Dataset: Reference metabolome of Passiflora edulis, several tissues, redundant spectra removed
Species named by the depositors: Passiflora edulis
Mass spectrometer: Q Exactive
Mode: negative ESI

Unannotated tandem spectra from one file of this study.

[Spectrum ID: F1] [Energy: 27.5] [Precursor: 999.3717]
#Ion m/z	rel_int
71.0126	12
85.0281	5
87.0075	5
89.0233	9
101.0234	8
106.0649	3
108.0444	3
113.0232	5
122.0599	4
134.0602	15
150.0547	6
152.0707	4
213.1021	3
227.1186	2
229.0980	7
239.1191	3
255.1133	3
257.1294	4
259.1082	3
300.1104	3
301.1192	19
374.1485	3
398.1502	3
400.1286	4
481.1826	5
967.3461	100
968.3481	26
999.3725	45

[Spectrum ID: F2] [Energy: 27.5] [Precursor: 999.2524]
#Ion m/z	rel_int
133.0284	7
175.0387	2
297.0402	3
298.0477	5
299.0558	4
311.0562	6
312.0638	5
313.0713	7
327.0508	6
339.0503	13
341.0665	5
353.0672	2
357.0602	2
367.0454	7
369.0611	22
370.0660	2
381.0618	3
385.0562	18
397.0560	5
399.0722	12
415.0667	14
471.0918	2
487.0875	5
489.1038	12
505.0986	76
506.1025	6
591.1354	100
592.1378	12

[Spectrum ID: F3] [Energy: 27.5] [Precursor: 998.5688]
#Ion m/z	rel_int
119.9531	82
141.9963	81
246.2230	100
251.1274	82
318.3010	89
509.9726	84
528.2294	95
544.6738	87
571.4303	95
836.7917	100

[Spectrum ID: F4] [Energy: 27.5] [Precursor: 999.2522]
#Ion m/z	rel_int
133.0283	6
297.0407	3
298.0480	6
299.0553	6
311.0551	5
312.0637	4
313.0712	6
327.0507	11
339.0504	10
341.0663	4
353.0659	2
357.0615	4
367.0455	4
369.0611	22
381.0607	2
385.0561	11
397.0561	4
399.0715	11
415.0669	10
447.0925	3
487.0875	3
489.1032	12
505.0984	30
506.1017	3
573.1248	13
591.1353	100
592.1389	13
618.1461	12

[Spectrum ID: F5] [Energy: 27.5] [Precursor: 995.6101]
#Ion m/z	rel_int
78.9577	10
140.0108	2
152.9950	1
196.0372	1
214.0480	3
279.2327	100
280.2360	7
476.2780	54
477.2811	6

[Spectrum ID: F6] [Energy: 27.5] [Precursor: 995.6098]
#Ion m/z	rel_int
78.9577	100
96.9684	8
140.0105	1
152.9948	20
171.0054	21
279.2326	7
402.2411	3
476.2777	94
477.2811	9

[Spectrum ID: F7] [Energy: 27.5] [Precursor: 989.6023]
#Ion m/z	rel_int
71.0125	14
85.0282	3
87.0077	3
89.0232	10
101.0232	10
113.0234	5
119.0338	3
125.0234	5
161.0448	3
179.0555	3
197.1174	3
211.1331	5
212.1380	3
235.0818	5
277.2172	26
278.2206	6
293.2123	4
294.2160	3
295.2283	3
311.2227	32
312.2262	23
313.2380	100
314.2415	8
397.1348	47
398.1382	11
399.1402	5
415.1454	16
416.1489	3

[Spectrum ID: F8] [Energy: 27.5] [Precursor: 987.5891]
#Ion m/z	rel_int
71.0125	10
87.0075	3
89.0231	8
97.0281	2
99.0801	2
101.0232	8
113.0233	3
113.0961	2
119.0337	2
125.0233	3
129.0911	5
161.0445	2
169.1224	2
181.1226	4
183.1386	2
193.1224	2
197.1174	7
199.1333	3
211.1333	14
235.0814	4
277.2170	23
293.2122	10
311.2225	100
312.2264	9
397.1346	39
398.1364	3
415.1451	13
675.3589	2

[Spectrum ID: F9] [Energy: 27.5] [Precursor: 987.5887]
#Ion m/z	rel_int
71.0125	19
85.0281	7
87.0074	11
89.0232	15
97.0283	4
101.0232	18
113.0233	13
125.0234	10
143.0338	4
161.0447	6
179.0549	5
181.1223	4
197.1175	9
199.1333	4
211.1332	15
235.0818	11
253.0921	5
277.2172	53
278.2197	5
293.2126	11
305.0880	5
309.2073	11
310.2107	8
311.2226	100
312.2267	10
397.1348	65
398.1386	5
415.1455	43

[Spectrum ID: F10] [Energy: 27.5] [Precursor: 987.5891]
#Ion m/z	rel_int
71.0125	1
101.0231	1
167.1432	2
183.1383	2
195.1383	9
213.1493	1
242.1516	1
277.2170	3
293.2121	7
311.2225	100
312.2259	7
397.1346	5
415.1451	1

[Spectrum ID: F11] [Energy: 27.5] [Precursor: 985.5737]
#Ion m/z	rel_int
71.0125	4
89.0232	3
101.0232	2
111.0804	2
113.0233	1
125.0234	1
127.1118	1
151.1118	1
153.1274	4
155.1071	1
167.1067	2
179.1433	2
181.1225	3
197.1178	2
199.1333	1
207.1384	2
215.1285	1
235.0819	1
247.2063	4
273.1860	2
277.2170	7
281.2119	1
291.1965	23
292.2000	2
309.2068	100
310.2103	7
397.1346	12
415.1454	4

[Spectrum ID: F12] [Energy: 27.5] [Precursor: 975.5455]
#Ion m/z	rel_int
78.9577	10
140.0110	2
152.9946	1
214.0483	4
279.2328	100
280.2362	7
476.2780	47
477.2805	5
975.5452	6

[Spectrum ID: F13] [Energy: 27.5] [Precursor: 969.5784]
#Ion m/z	rel_int
71.0125	23
73.0281	4
83.0125	2
85.0282	5
87.0075	5
89.0231	20
97.0283	4
101.0232	18
111.0804	9
113.0232	9
119.0338	7
125.0233	9
143.0341	4
161.0446	5
179.0551	4
195.1382	6
235.0817	11
247.2057	2
279.2327	67
280.2361	6
287.0779	3
291.1964	78
292.2001	6
305.0873	4
397.1345	100
398.1383	7
415.1452	35
677.3740	4

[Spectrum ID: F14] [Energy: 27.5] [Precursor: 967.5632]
#Ion m/z	rel_int
71.0125	7
85.0282	2
87.0076	2
89.0232	5
97.0282	1
101.0232	5
113.0233	3
119.0338	1
125.0234	2
143.0343	1
161.0448	1
179.0554	2
195.1383	7
223.1334	6
235.0819	2
256.1316	1
275.2014	5
293.2122	100
294.2155	7
397.1349	15
398.1375	1
415.1456	10
569.4213	1
691.3548	2

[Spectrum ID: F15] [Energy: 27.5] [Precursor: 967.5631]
#Ion m/z	rel_int
71.0125	23
73.0281	4
83.0126	4
85.0283	6
87.0074	6
89.0231	21
97.0283	4
101.0232	19
113.0233	10
119.0339	6
125.0233	9
143.0340	4
161.0446	5
165.1277	9
179.0551	4
235.0820	11
247.2061	6
273.1862	3
277.2171	59
278.2199	4
287.0771	4
291.1966	34
292.1996	3
305.0878	5
397.1348	100
398.1381	7
415.1457	35
675.3573	4

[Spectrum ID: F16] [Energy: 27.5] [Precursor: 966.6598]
#Ion m/z	rel_int
81.0331	2
83.0490	6
84.0524	2
96.9586	2
157.8517	2
224.1748	2
225.1598	3
226.1631	2
346.0680	2
553.0983	2
904.6661	4
905.6685	14
906.4988	2
906.6747	39
907.6760	2
966.6599	100

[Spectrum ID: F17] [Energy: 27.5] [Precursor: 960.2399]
#Ion m/z	rel_int
133.0283	10
284.0330	5
285.0403	14
298.0479	9
299.0562	8
311.0557	11
312.0630	10
313.0705	7
327.0509	13
339.0510	16
341.0664	6
355.0450	7
367.0448	11
369.0613	31
385.0562	13
399.0714	19
415.0658	11
457.0751	6
459.0935	10
471.0919	5
475.0878	36
543.1151	10
561.1244	76
562.1291	7
577.1543	5
578.1592	7
579.1352	100
580.1393	11

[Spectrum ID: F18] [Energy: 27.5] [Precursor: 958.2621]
#Ion m/z	rel_int
133.0283	6
297.0405	3
298.0479	4
299.0555	4
311.0552	4
312.0634	5
313.0709	4
327.0504	6
339.0508	10
341.0658	3
353.0657	3
357.0621	2
367.0454	4
369.0613	21
381.0590	2
385.0561	11
397.0565	4
399.0717	15
415.0636	10
441.0823	2
457.0776	4
459.0929	12
475.0881	33
476.0914	4
543.1158	4
561.1246	100
562.1284	14
588.1359	7

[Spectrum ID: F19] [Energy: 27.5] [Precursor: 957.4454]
#Ion m/z	rel_int
71.0124	7
72.9915	5
87.0073	7
112.9870	7
115.0025	30
142.9977	5
163.1119	8
174.0160	7
175.0238	23
231.0997	100
233.1153	16
315.1938	80
316.1975	6
331.1909	5
343.1886	47
367.1885	11
371.1838	31
381.1676	21
383.1837	24
385.1994	5
397.2001	5
411.1784	31
429.1884	55
431.2070	6
453.1860	5
471.1995	82
472.2037	8
489.2076	14

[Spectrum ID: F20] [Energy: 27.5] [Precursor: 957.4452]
#Ion m/z	rel_int
71.0126	7
72.9917	4
87.0075	9
99.0074	4
112.9867	8
115.0025	33
142.9977	6
163.1119	4
174.0162	10
175.0240	28
231.0997	66
233.1154	12
267.1218	4
315.1938	100
316.1968	8
329.2101	6
333.1924	5
343.1888	37
367.1878	7
371.1836	18
381.1684	6
383.1826	6
385.1986	6
411.1794	12
429.1884	56
430.1922	7
471.1999	15
489.2086	17

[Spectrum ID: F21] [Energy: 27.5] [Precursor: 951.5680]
#Ion m/z	rel_int
71.0125	16
73.0282	1
83.0125	2
85.0281	4
87.0076	4
89.0231	14
97.0283	3
101.0233	12
113.0232	6
119.0339	4
125.0234	5
143.0339	2
161.0444	4
179.0553	2
195.1383	6
221.0668	1
223.1337	5
235.0820	5
275.2016	5
277.2171	45
278.2207	5
293.2122	100
294.2159	7
305.0886	1
379.1236	4
397.1347	39
398.1381	3
415.1459	11

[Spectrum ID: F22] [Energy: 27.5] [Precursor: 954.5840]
#Ion m/z	rel_int
78.9577	51
96.9684	6
150.9791	2
152.9949	100
153.9986	1
171.0055	4
433.2357	35
434.2392	3

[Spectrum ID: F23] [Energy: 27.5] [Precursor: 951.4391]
#Ion m/z	rel_int
323.2223	2
452.1485	1
481.1494	5
495.1671	9
496.1667	2
535.1623	1
536.1661	2
540.1688	2
551.1937	26
552.1969	6
572.1560	3
586.1680	2
595.1851	2
627.2094	100
628.2119	21
951.4453	1

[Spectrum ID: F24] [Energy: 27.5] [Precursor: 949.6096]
#Ion m/z	rel_int
71.0125	14
73.0282	2
83.0125	2
85.0282	3
87.0074	3
89.0231	12
97.0284	2
101.0232	11
113.0233	5
119.0338	4
125.0234	5
143.0340	2
161.0447	2
179.0553	2
195.1383	13
235.0818	6
255.2326	34
256.2358	2
277.2170	12
287.0779	2
295.2276	100
296.2310	9
305.0881	3
397.1347	66
398.1379	5
415.1454	20
416.1482	2
653.3749	6

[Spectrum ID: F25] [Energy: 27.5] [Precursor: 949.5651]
#Ion m/z	rel_int
78.9577	52
96.9685	6
150.9791	2
152.9949	100
171.0058	4
433.2359	37
434.2372	3

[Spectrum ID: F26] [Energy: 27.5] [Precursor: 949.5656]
#Ion m/z	rel_int
78.9577	55
96.9683	7
150.9793	2
152.9948	100
153.9987	1
171.0054	5
433.2357	36
434.2393	4

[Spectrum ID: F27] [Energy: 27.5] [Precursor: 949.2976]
#Ion m/z	rel_int
109.0282	1
133.0285	5
175.0391	1
297.0406	2
298.0479	5
299.0557	2
311.0562	5
312.0632	6
313.0712	6
323.0563	1
327.0508	4
339.0506	8
341.0667	4
353.0669	2
369.0613	31
370.0650	3
381.0614	5
399.0720	33
400.0755	3
411.0716	4
423.0719	1
429.0820	6
441.0824	5
459.0927	8
473.1088	2
489.1031	1
563.1404	100
564.1437	12

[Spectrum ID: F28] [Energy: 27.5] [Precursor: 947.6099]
#Ion m/z	rel_int
78.9577	19
122.0003	1
140.0108	6
152.9949	2
196.0372	9
214.0478	2
255.2325	100
256.2358	7
452.2779	77
453.2813	8

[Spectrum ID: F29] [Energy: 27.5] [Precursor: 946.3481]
#Ion m/z	rel_int
74.0233	6
82.0289	5
99.0188	26
109.0283	7
110.0238	20
119.0491	11
135.0188	5
141.0658	7
149.0470	13
150.0550	24
162.0549	7
172.1082	8
192.0657	96
193.0688	5
202.1232	11
221.1047	6
263.1398	83
290.1504	6
329.0786	7
334.1393	12
492.2487	6
579.2460	56
580.2435	7
690.2769	52
691.2808	10
865.3453	9
883.3503	100
884.3531	30

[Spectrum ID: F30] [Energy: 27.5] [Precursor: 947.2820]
#Ion m/z	rel_int
71.0125	45
72.9918	2
73.0281	47
83.0125	17
85.0282	5
89.0231	9
101.0232	48
113.0232	18
119.0339	6
125.0234	2
131.0339	5
143.0339	5
149.0446	11
155.0339	2
161.0445	16
203.0554	2
221.0661	6
223.0755	2
265.0500	3
267.0660	30
268.0697	3
279.0664	3
295.0609	55
296.0645	5
307.0615	5
325.0717	15
415.1031	100
416.1068	10

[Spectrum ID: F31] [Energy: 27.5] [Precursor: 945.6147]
#Ion m/z	rel_int
69.0330	2
71.0125	26
73.0282	4
75.0074	3
83.0124	3
85.0281	5
87.0075	7
89.0231	22
95.0128	3
97.0281	4
101.0231	21
113.0232	11
119.0336	4
125.0232	8
143.0334	4
161.0446	6
179.0543	4
221.0652	3
235.0815	12
263.2010	5
283.2639	63
284.2679	6
287.0766	3
305.0867	4
397.1346	100
398.1357	5
415.1451	28
681.4084	7

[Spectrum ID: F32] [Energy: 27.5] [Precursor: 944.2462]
#Ion m/z	rel_int
109.0282	1
133.0285	4
175.0395	1
297.0391	2
298.0479	5
299.0549	2
311.0556	4
312.0631	6
313.0713	5
323.0547	1
327.0507	3
339.0507	6
341.0668	3
353.0657	2
369.0612	21
370.0648	2
381.0614	4
399.0717	23
400.0759	2
411.0720	2
429.0819	4
441.0817	4
459.0930	9
473.1082	3
489.1047	1
545.1326	1
563.1401	100
564.1434	14

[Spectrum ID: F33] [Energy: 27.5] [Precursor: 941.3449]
#Ion m/z	rel_int
71.0126	55
72.9918	5
85.0281	10
87.0074	4
89.0232	49
101.0233	29
113.0234	17
119.0340	23
122.0360	5
143.0340	6
149.0234	10
150.0314	31
164.0467	5
165.0549	27
179.0553	11
195.0659	19
268.0732	4
311.0934	10
323.0926	7
324.0997	4
339.0874	40
340.0914	4
343.1173	5
354.1114	22
369.1343	100
370.1380	8
713.2597	9
893.3264	4

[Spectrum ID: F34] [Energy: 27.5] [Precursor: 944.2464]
#Ion m/z	rel_int
109.0285	1
133.0284	4
175.0382	1
297.0399	1
298.0482	4
299.0553	2
311.0565	3
312.0633	5
313.0713	5
327.0512	3
339.0510	6
341.0669	3
353.0664	2
369.0615	25
370.0647	2
381.0608	4
399.0722	27
400.0761	2
411.0722	2
429.0820	5
441.0826	5
459.0935	8
473.1091	4
489.1060	1
503.1199	1
545.1310	2
563.1404	100
564.1440	13

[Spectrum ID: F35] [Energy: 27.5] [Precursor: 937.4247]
#Ion m/z	rel_int
73.0281	1
209.1174	1
452.1501	1
481.1486	5
495.1677	9
496.1700	2
536.1710	2
540.1642	2
551.1939	27
552.1967	8
553.1924	4
554.1823	2
572.1543	2
586.1722	2
595.1854	2
627.2097	100
628.2124	28
628.3171	1
629.2110	14
630.2111	2
937.4320	1

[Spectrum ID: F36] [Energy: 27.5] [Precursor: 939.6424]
#Ion m/z	rel_int
131.0364	1
136.1047	1
150.0309	1
165.0554	1
193.0506	1
309.9113	1
362.9048	1
447.1652	1
903.6671	3
939.6415	100

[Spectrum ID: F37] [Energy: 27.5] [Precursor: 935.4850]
#Ion m/z	rel_int
71.0126	2
101.0231	1
111.0804	2
165.1275	22
183.1382	97
184.1414	5
197.1170	1
209.1176	2
227.1283	100
228.1316	5
291.1956	2
309.2069	9
397.1351	3
415.1454	3
707.3495	5

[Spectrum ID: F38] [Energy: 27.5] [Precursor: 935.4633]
#Ion m/z	rel_int
71.0125	7
72.9917	8
75.0076	5
87.0073	4
99.0076	6
111.0078	4
112.9870	14
113.9949	4
115.0025	7
135.0289	14
142.9976	25
156.0054	17
173.0083	32
174.0161	100
175.0238	15
237.1128	3
293.2120	22
305.2120	6
307.2267	3
319.2277	4
345.2064	5
349.2017	19
363.2176	4
367.2128	6
405.2274	3
407.2067	17
449.2184	14
467.2280	31

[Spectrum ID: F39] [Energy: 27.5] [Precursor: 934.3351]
#Ion m/z	rel_int
70.0285	4
72.0078	2
91.0540	2
147.0442	21
164.0708	56
165.0746	2
206.0816	100
207.0851	6

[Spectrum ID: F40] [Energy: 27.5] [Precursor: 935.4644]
#Ion m/z	rel_int
71.0125	6
72.9918	8
75.0074	5
83.0125	3
87.0077	3
99.0075	8
111.0078	4
112.9869	13
113.9949	4
115.0025	8
135.0288	14
142.9975	29
156.0054	14
173.0083	33
174.0160	100
175.0236	14
293.2122	20
305.2119	6
319.2272	4
345.2068	6
349.2018	17
363.2181	4
367.2133	5
387.2150	3
407.2072	18
449.2173	14
467.2282	28
468.2322	3

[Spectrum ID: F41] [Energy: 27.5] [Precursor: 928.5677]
#Ion m/z	rel_int
78.9577	52
96.9684	7
150.9792	2
152.9948	100
153.9981	1
171.0054	4
279.2334	1
433.2355	36
434.2390	4

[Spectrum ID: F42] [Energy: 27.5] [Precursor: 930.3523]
#Ion m/z	rel_int
99.0189	5
109.0281	2
119.0492	8
133.0286	2
133.0646	3
137.0342	2
141.0657	4
147.0316	47
149.0469	3
150.0550	7
172.1082	6
174.0549	2
176.0349	4
190.0500	4
192.0659	22
202.1233	3
218.0453	46
219.0489	3
244.0973	2
263.1399	10
308.1615	5
342.1837	4
403.1955	13
648.3032	28
649.3047	5
674.2828	3
867.3566	100
868.3599	25

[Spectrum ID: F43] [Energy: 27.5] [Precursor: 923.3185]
#Ion m/z	rel_int
109.0284	1
121.0282	2
125.0229	1
133.0284	10
149.0234	1
163.0025	1
163.0389	2
175.0390	3
191.0337	2
193.0131	2
213.0549	1
255.0656	1
284.0331	7
285.0399	7
297.0403	13
298.0469	9
299.0559	17
300.0595	1
311.0565	2
325.0378	1
327.0508	98
328.0544	8
339.0509	3
357.0614	24
358.0653	2
369.0592	3
447.0929	100
448.0968	13

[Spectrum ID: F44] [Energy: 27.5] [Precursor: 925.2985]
#Ion m/z	rel_int
71.0125	1
133.0284	8
175.0028	2
175.0392	1
265.0506	1
267.0297	1
269.0459	1
284.0331	5
285.0406	5
297.0403	10
298.0479	9
299.0560	9
309.0405	33
310.0432	2
311.0565	2
327.0508	53
328.0547	4
339.0500	3
357.0614	20
358.0652	1
369.0607	1
413.0875	12
414.0906	1
473.1092	9
577.1562	100
578.1594	11

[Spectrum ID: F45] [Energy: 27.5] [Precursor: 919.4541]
#Ion m/z	rel_int
69.0331	2
71.0125	83
72.9917	2
73.0282	27
75.0072	1
83.0125	11
85.0282	45
85.9994	1
87.0073	3
89.0230	10
95.0126	7
97.0282	3
99.0075	12
101.0232	56
113.0233	35
119.0339	2
125.0230	2
129.0180	2
143.0339	5
159.0290	7
161.0445	27
211.1698	8
355.2114	4
373.2230	91
374.2266	9
415.2333	100
416.2371	11
645.2240	1

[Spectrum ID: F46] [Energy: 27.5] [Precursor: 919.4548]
#Ion m/z	rel_int
69.0334	2
71.0126	74
72.9918	3
73.0282	27
83.0126	13
85.0283	39
87.0077	5
89.0230	5
95.0126	7
97.0284	3
99.0075	10
101.0233	65
111.0076	3
113.0233	32
134.0356	3
143.0340	2
159.0288	7
161.0445	22
193.0494	4
327.0519	4
343.0457	7
355.2120	5
373.2231	100
374.2261	9
415.2340	71
416.2346	10
429.0827	5
459.2243	2

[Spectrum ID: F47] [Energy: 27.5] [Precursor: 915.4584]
#Ion m/z	rel_int
71.0124	2
72.9918	2
75.0074	9
85.0282	7
87.0073	2
89.0232	1
115.0024	1
129.0182	100
130.0219	2
135.0288	16
171.1017	2
175.0240	3
239.1282	1
247.0451	2
277.2167	6

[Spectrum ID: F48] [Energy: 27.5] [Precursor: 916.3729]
#Ion m/z	rel_int
72.0077	2
82.0283	2
99.0189	19
107.0489	2
109.0396	8
119.0490	16
133.0649	4
141.0659	5
172.1080	5
176.1071	5
186.0914	4
188.0711	3
202.1231	7
214.0867	8
231.1131	3
240.0662	5
263.1398	52
264.1441	4
273.1248	9
291.1343	3
299.1032	7
334.1414	6
492.2527	3
579.2456	24
580.2483	3
835.3674	10
853.3771	100
854.3808	29

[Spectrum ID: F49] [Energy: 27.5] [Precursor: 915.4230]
#Ion m/z	rel_int
71.0125	63
73.0281	22
79.9373	2
83.0125	11
85.0282	32
89.0231	6
95.0124	5
96.9585	3
97.0281	4
99.0074	10
101.0232	45
113.0234	24
117.8729	2
119.0337	3
125.0237	3
143.0339	4
159.0287	4
161.0444	21
196.9547	3
209.1532	3
285.0404	3
353.1971	6
371.2070	77
372.2117	5
413.2177	100
414.2186	12
429.0822	4
457.2064	6

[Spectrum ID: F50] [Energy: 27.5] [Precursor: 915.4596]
#Ion m/z	rel_int
71.0124	2
72.9917	2
75.0075	9
85.0282	7
87.0075	1
89.0230	1
97.0282	1
101.0233	1
115.0026	1
129.0183	100
130.0213	2
135.0289	16
171.1018	1
175.0238	2
209.1178	1
239.1276	1
247.0450	2
277.2174	6
781.4405	1

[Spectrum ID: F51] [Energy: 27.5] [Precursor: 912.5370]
#Ion m/z	rel_int
78.9577	59
96.9684	6
140.0108	2
150.9788	2
152.9948	100
153.9979	2
171.0053	5
196.0373	3
281.2484	28
282.2511	2
433.2357	39
434.2397	5
478.2935	31
479.2968	4
